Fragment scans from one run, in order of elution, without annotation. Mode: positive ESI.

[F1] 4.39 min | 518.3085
strong (>30%): 265.1662 321.2316
medium (5-30%): 123.0548 179.1228 236.1336 237.1366 266.1694 322.2357 323.2394 497.3613

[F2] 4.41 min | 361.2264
strong (>30%): 201.0723 236.1117 316.2160 327.0717 328.0659 341.1552 359.2114 361.2245
medium (5-30%): 217.0685 323.1430

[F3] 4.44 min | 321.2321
strong (>30%): 179.1231
medium (5-30%): 109.0384 123.0551 180.1268 321.2314
weak (<5%): 95.0563 135.0568 137.0711 265.1648 303.2203

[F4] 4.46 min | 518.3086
strong (>30%): 179.1232 321.2319
medium (5-30%): 180.1266 322.2357
weak (<5%): 123.0551 184.0547 193.1400 265.1660 303.2203 323.2401

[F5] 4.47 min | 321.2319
strong (>30%): 179.1235
medium (5-30%): 109.0384 123.0549 180.1281 265.1677 321.2317
weak (<5%): 81.0404 121.0751 180.0810 319.1779

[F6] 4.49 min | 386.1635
strong (>30%): 212.2200 310.1439 326.1398 354.1360
medium (5-30%): 145.0784 213.2231 282.1472 311.1474 372.1472 386.1620

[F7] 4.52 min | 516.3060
strong (>30%): 184.0540 236.1337 498.3759
medium (5-30%): 104.0797 179.1235 237.1373 321.2320 513.3613 514.3693 516.3048

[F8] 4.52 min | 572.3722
strong (>30%): 226.1556 250.1582 311.2459 376.3039 377.3094
medium (5-30%): 251.1641 335.2096 361.2791 569.3439 570.3495

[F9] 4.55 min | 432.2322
strong (>30%): 119.0599 135.0565
medium (5-30%): 107.0586 120.0634 129.0299 136.0602
weak (<5%): 91.0253 111.0176 133.0407 147.0423

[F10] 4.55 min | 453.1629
strong (>30%): 453.1625
medium (5-30%): 81.0405 119.0602 121.0759 450.3164
weak (<5%): 107.0590 109.0742 137.0719 149.0390 362.1301

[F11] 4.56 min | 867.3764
strong (>30%): 453.1625
medium (5-30%): 454.1660 455.1639
weak (<5%): 437.1871 456.1671

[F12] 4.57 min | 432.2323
strong (>30%): 119.0600 135.0566
medium (5-30%): 107.0585 120.0632 129.0306 136.0597
weak (<5%): 91.0254 111.0181 133.0402 147.0424

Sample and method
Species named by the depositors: Several mushrooms species
Acquired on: impact HD
Setting: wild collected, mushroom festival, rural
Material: mushroom fruiting body tissue
Extract: methanol
Title: Mount Pisgah Mushrooms 2019 Samples
Repository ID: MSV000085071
